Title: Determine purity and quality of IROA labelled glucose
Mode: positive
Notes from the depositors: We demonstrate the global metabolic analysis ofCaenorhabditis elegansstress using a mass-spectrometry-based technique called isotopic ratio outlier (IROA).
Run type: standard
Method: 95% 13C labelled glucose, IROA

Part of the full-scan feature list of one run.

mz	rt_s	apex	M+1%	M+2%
111.010	43	1.0e7	10	-
241.999	43	5.5e6	23	30
161.012	43	4.6e6	-	-
146.030	43	4.1e6	-	-
97.992	43	3.6e6	-	-
72.010	43	3.1e6	-	-
171.993	43	2.6e6	-	-
125.986	43	2.4e8	3	1
70.013	43	1.5e8	-	-
143.997	43	5.6e7	3	1
167.013	43	3.0e7	6	-
99.532	43	2.3e7	-	-
102.971	43	2.1e7	1	-
91.028	43	1.9e7	-	-
216.951	43	1.2e7	11	16
79.520	43	1.1e7	-	-
70.515	43	6.1e6	-	-
129.979	43	5.9e6	-	-
257.977	43	5.9e6	13	14
234.961	43	4.1e6	18	14
120.981	43	3.7e6	-	-
91.025	43	3.4e6	-	-
136.008	43	2.6e6	-	-
79.019	44	2.3e8	-	-
214.918	44	2.2e7	4	2
232.928	44	1.7e7	4	2
255.944	44	1.1e7	7	-
239.967	44	1.0e7	11	16
198.940	44	3.6e6	-	-
250.939	44	2.7e6	-	-
90.526	44	2.6e8	0	3
140.068	44	8.9e6	5	-
344.875	44	3.5e6	-	-
152.947	45	7.7e6	-	-
282.905	45	3.5e6	-	-
220.935	45	1.0e7	-	-
288.922	45	1.0e7	5	1
157.084	45	5.5e6	7	-
356.909	45	3.2e6	-	-
424.897	45	2.5e6	-	-
90.977	46	6.8e7	-	-
222.915	46	2.8e6	-	-
244.896	46	7.8e6	-	-
266.878	46	4.7e6	4	-
334.866	46	3.4e6	-	-
226.952	46	8.8e7	3	-
158.964	46	3.2e7	-	-
362.926	46	7.5e6	6	2
294.939	46	5.6e6	-	-
430.914	46	5.3e6	-	-
239.162	46	3.7e6	13	8
90.977	47	7.6e7	1	-
164.930	47	7.1e7	-	-
142.948	47	5.0e7	-	-
300.905	47	1.3e7	3	-
374.859	47	5.1e6	-	-
436.880	47	4.9e6	6	-
368.893	47	4.6e6	-	-
442.846	47	4.5e6	-	-
208.089	47	3.7e6	-	-
306.871	47	3.1e6	-	-
278.923	47	2.8e6	-	-
390.874	47	2.7e6	-	-
578.821	47	2.6e6	-	-
526.850	47	2.5e6	-	-
232.918	48	2.8e7	-	-
254.899	48	1.1e7	-	-
322.887	48	9.4e6	2	-
284.889	48	7.2e6	-	-
262.907	48	5.8e6	-	-
352.876	48	4.5e6	-	-
510.834	48	3.4e6	-	-
504.868	48	2.8e6	-	-
186.912	48	3.8e6	-	-
231.055	48	7.4e7	-	-
230.051	48	2.0e7	-	-
106.999	48	1.7e7	-	-
329.032	48	1.6e7	-	-
277.060	48	1.4e7	-	-
138.013	48	1.1e7	-	-
328.029	48	4.0e6	-	-
237.015	48	3.8e6	-	-
174.987	48	3.4e6	-	-
146.042	49	2.3e7	-	-
213.044	49	5.8e6	-	-
120.003	49	3.5e6	-	-
147.045	49	1.3e8	-	-
225.047	49	6.6e7	-	-
224.043	49	1.9e7	-	-
133.059	49	8.9e6	-	-
206.054	49	5.7e6	-	-
116.031	49	5.5e6	-	-
227.045	49	5.5e6	-	-
189.047	49	2.5e6	-	-
209.073	49	8.2e9	0	1
208.070	49	2.3e9	-	-
207.067	49	2.6e8	-	-
191.062	49	2.3e8	-	-
190.059	49	6.5e7	-	-
178.059	49	5.5e7	-	-
206.063	49	1.6e7	-	-
177.056	49	1.3e7	-	-
250.099	49	9.0e6	-	-
189.055	49	6.8e6	-	-
208.831	49	5.2e6	-	-
175.067	49	4.1e6	-	-
209.491	49	2.8e6	-	-
160.048	49	2.6e6	-	-
193.078	49	2.3e7	-	-
122.072	49	2.2e7	-	-
210.073	49	2.0e7	-	-
107.053	49	1.9e7	-	-
192.075	49	6.4e6	-	-
173.052	49	5.8e6	-	-
237.097	49	5.4e6	-	-
209.313	49	4.9e6	-	-
162.064	49	4.4e6	-	-
208.658	49	3.9e6	-	-
364.142	49	3.5e6	-	-
237.068	49	3.3e6	-	-
252.087	49	2.6e6	-	-
204.066	49	2.5e6	-	-
395.156	50	3.8e8	2	3
394.153	50	2.1e8	-	-
393.150	50	5.3e7	-	-
222.076	50	1.1e7	-	-
392.147	50	8.5e6	-	-
253.090	50	7.2e6	-	-
238.071	50	7.1e6	-	-
206.082	50	6.2e6	-	-
211.087	50	5.8e6	-	-
224.092	50	4.9e6	-	-
240.087	50	4.5e6	-	-
221.073	50	4.4e6	-	-
333.128	50	3.3e6	-	-
249.095	50	2.7e6	-	-
102.046	50	2.1e8	-	-
89.042	50	2.0e8	-	-
114.046	50	1.2e7	-	-
227.084	50	1.2e7	-	-
226.081	50	2.8e6	-	-
88.039	50	3.5e7	-	-
86.051	50	2.0e7	-	-
544.216	50	6.1e6	-	-
135.075	51	1.9e7	-	-
225.068	51	1.8e7	-	-
103.058	51	1.7e7	-	-
88.067	51	6.7e6	-	-
545.219	51	6.2e6	-	-
224.064	51	5.1e6	-	-
98.985	51	1.1e8	-	-
120.056	51	5.5e7	-	-
209.036	51	3.2e6	-	-
377.146	51	2.5e8	-	-
376.143	51	1.3e8	-	-
267.057	51	1.1e8	-	-
375.139	51	3.3e7	-	-
208.994	51	7.8e6	-	-
100.039	51	7.8e6	-	-
379.150	51	5.6e6	-	-
543.212	51	2.5e6	-	-
266.054	52	2.9e7	-	-
131.053	52	1.1e7	-	-
230.033	52	5.9e6	-	-
285.068	52	2.8e6	-	-
89.042	52	4.6e8	-	-
374.136	52	5.9e6	-	-
231.036	52	2.3e7	-	-
238.101	52	2.0e7	-	-
265.051	52	3.9e6	-	-
142.068	52	2.7e6	-	-
102.034	52	2.5e6	-	-
337.153	53	1.8e8	1	-
336.150	53	1.0e8	-	-
275.125	53	3.1e7	-	-
283.122	53	2.7e7	-	-
335.147	53	2.5e7	-	-
282.118	53	1.7e7	-	-
236.113	53	4.2e6	-	-
254.123	53	4.2e6	-	-
334.143	53	4.1e6	-	-
378.147	53	3.4e6	-	-
159.066	53	9.1e6	-	-
273.119	53	3.1e6	-	-
137.091	53	2.5e6	-	-
114.046	53	3.5e7	-	-
135.075	53	2.9e7	-	-
354.180	53	1.2e7	-	-
205.099	53	4.0e6	-	-
505.227	53	3.9e6	-	-
247.100	53	2.6e6	-	-
121.068	54	2.7e7	-	-
189.077	54	4.5e6	-	-
120.065	54	2.9e6	-	-
156.074	54	2.8e6	-	-
169.080	54	1.6e8	-	-
150.066	54	1.3e8	-	-
115.049	54	1.2e8	-	-
88.039	54	1.0e8	4	-
73.048	54	6.8e7	-	-
168.077	54	4.4e7	-	-
86.051	54	3.5e7	-	-
177.077	54	2.5e7	-	-
256.111	54	1.7e7	-	-
274.122	54	1.5e7	-	-
194.084	54	9.9e6	-	-
85.048	54	8.7e6	-	-
152.082	54	7.5e6	-	-
353.177	54	7.1e6	-	-
163.070	54	6.6e6	-	-
264.108	54	5.9e6	-	-
167.074	54	5.0e6	-	-
244.112	54	5.0e6	-	-
281.115	54	4.4e6	-	-
288.129	54	4.2e6	-	-
223.109	54	3.9e6	-	-
339.158	54	3.9e6	-	-
160.078	54	3.5e6	-	-
233.094	54	3.2e6	-	-
176.101	54	2.8e6	-	-
504.223	54	2.6e6	-	-
102.046	54	5.6e8	0	1
133.059	54	4.9e8	0	1
151.070	54	4.8e8	0	1
132.056	54	1.4e8	-	-
301.132	54	5.0e7	-	-
257.115	54	4.2e7	-	-
239.104	54	4.2e7	-	-
135.075	54	3.2e7	-	-
103.058	54	2.9e7	-	-
300.129	54	2.9e7	-	-
117.065	54	2.8e7	-	-
195.087	54	2.7e7	-	-
319.143	54	2.6e7	-	-
208.090	54	2.4e7	-	-
131.053	54	1.9e7	-	-
221.094	54	1.8e7	-	-
213.097	54	1.7e7	-	-
149.063	54	1.6e7	-	-
146.063	54	1.4e7	-	-
179.092	54	1.2e7	-	-
220.091	54	1.0e7	-	-
207.087	54	9.6e6	-	-
105.037	54	9.3e6	-	-
225.098	54	9.3e6	-	-
176.073	54	8.9e6	-	-
299.125	54	8.0e6	-	-
116.061	54	7.9e6	-	-
143.071	54	7.2e6	19	-
251.104	54	6.6e6	-	-
269.115	54	6.1e6	-	-
212.094	54	5.9e6	-	-
234.097	54	5.7e6	-	-
145.059	54	4.9e6	-	-
203.083	54	4.4e6	-	-
129.064	54	3.6e6	-	-
305.136	54	3.4e6	-	-
317.136	54	3.4e6	-	-
235.109	54	2.6e6	-	-
285.137	54	2.5e6	-	-
89.042	54	5.9e8	-	-
104.061	54	1.4e8	-	-
101.042	54	1.2e8	-	-
164.073	54	2.1e7	-	-
226.101	54	1.9e7	-	-
72.044	54	1.3e7	-	-
318.139	54	1.3e7	-	-
270.118	54	1.1e7	-	-
190.080	54	9.5e6	-	-
265.111	54	9.0e6	-	-
134.072	54	7.8e6	-	-
306.139	54	5.1e6	-	-
113.042	54	3.8e6	-	-
136.051	54	3.7e6	-	-
145.087	54	3.6e6	-	-
106.077	54	3.5e6	-	-
91.047	54	3.0e6	-	-
287.125	54	2.7e6	-	-
272.134	54	2.6e6	-	-
122.072	55	1.3e8	-	-
88.039	55	1.0e8	4	-
121.068	55	3.1e7	-	-
153.085	55	2.7e7	-	-
106.049	55	1.8e7	-	-
100.039	55	1.2e7	-	-
228.117	55	1.0e7	-	-
130.068	55	9.8e6	-	-
149.054	55	9.0e6	-	-
161.082	55	8.3e6	-	-
75.063	55	7.9e6	-	-
87.036	55	7.5e6	-	-
181.080	55	6.8e6	-	-
197.103	55	6.7e6	-	-
180.068	55	6.5e6	-	-
227.113	55	4.4e6	-	-
201.053	55	4.0e6	-	-
97.005	55	3.3e6	-	-
241.120	55	3.2e6	-	-
158.063	55	3.1e6	-	-
107.053	55	1.0e8	-	-
120.056	55	8.6e7	-	-
147.076	55	4.2e7	-	-
182.084	55	2.1e7	-	-
203.114	55	1.4e7	-	-
372.191	55	1.1e7	-	-
166.089	55	9.7e6	12	-
185.104	55	9.4e6	-	-
371.187	55	5.9e6	-	-
400.222	55	4.7e6	-	-
145.079	55	4.6e6	-	-
178.089	55	4.4e6	-	-
246.127	55	3.6e6	-	-
165.085	55	3.3e6	-	-
184.072	55	2.7e6	-	-
148.079	55	2.3e8	2	1
192.096	55	5.3e7	-	-
204.118	55	4.9e7	-	-
186.107	55	3.2e7	-	-
252.107	55	1.3e7	-	-
137.063	55	8.0e6	-	-
163.097	55	3.8e6	-	-
229.121	55	3.2e6	-	-
198.079	55	3.1e6	-	-
166.061	55	3.0e6	-	-
361.172	55	2.8e6	-	-
196.100	55	2.6e6	-	-
210.107	56	8.9e7	11	27
138.066	56	3.6e7	-	-
174.086	56	2.8e7	-	-
209.103	56	2.7e7	-	-
119.053	56	2.0e7	-	-
191.093	56	1.5e7	-	-
230.124	56	8.8e6	-	-
181.092	56	8.0e6	-	-
194.103	56	6.8e6	-	-
119.080	56	5.3e6	-	-
184.100	56	3.9e6	-	-
146.072	56	3.8e6	-	-
102.054	56	3.5e6	-	-
399.218	56	3.2e6	-	-
427.195	56	2.6e6	-	-
91.058	56	1.8e7	-	-
76.039	56	1.7e7	-	-
167.065	56	1.0e7	-	-
94.050	56	9.1e6	-	-
173.082	56	8.5e6	-	-
96.065	56	8.0e6	-	-
78.055	56	7.7e6	-	-
90.055	56	3.3e6	-	-
331.162	56	2.5e6	-	-
150.078	56	8.1e6	-	-
92.034	56	3.4e6	-	-
379.183	56	2.8e6	-	-
150.094	56	2.5e6	-	-
232.149	57	1.9e7	-	-
264.138	57	4.4e6	-	-
193.099	57	9.0e6	-	-
154.061	57	3.6e6	-	-
285.116	57	4.3e7	-	-
118.040	57	1.1e7	-	-
284.113	57	8.4e6	-	-
185.075	57	7.3e6	-	-
231.145	57	5.2e6	-	-
131.044	57	4.5e6	-	-
117.037	57	2.9e6	-	-
286.120	58	1.1e8	-	-
123.048	58	7.1e6	-	-
309.195	58	5.0e6	-	-
194.111	58	3.6e6	-	-
89.045	58	3.5e6	-	-
281.164	58	3.0e6	-	-
89.040	58	2.9e6	-	-
300.099	58	2.7e6	-	-
381.622	58	2.6e6	-	-
504.242	58	3.2e6	-	-
270.146	58	2.6e6	-	-
231.108	59	3.1e6	-	-
213.549	59	3.0e6	-	-
503.239	59	2.9e6	-	-
196.111	59	1.3e7	-	-
200.094	59	4.8e6	-	-
178.951	59	7.5e6	-	-
297.585	59	5.6e6	-	-
195.107	59	4.0e6	-	-
253.090	59	3.7e6	-	-
297.083	59	2.5e6	-	-
298.087	60	7.0e6	-	-
269.085	60	3.9e6	-	-
259.131	60	2.9e6	-	-
307.591	60	2.7e6	-	-
243.127	60	2.6e6	-	-
261.138	60	3.1e7	-	-
260.135	60	1.3e7	-	-
214.050	60	5.3e6	-	-
89.042	60	2.2e8	-	-
307.092	60	1.8e7	16	-
298.604	60	1.4e7	6	-
255.106	60	4.4e6	-	-
299.106	61	1.7e7	-	-
306.590	61	1.5e7	-	-
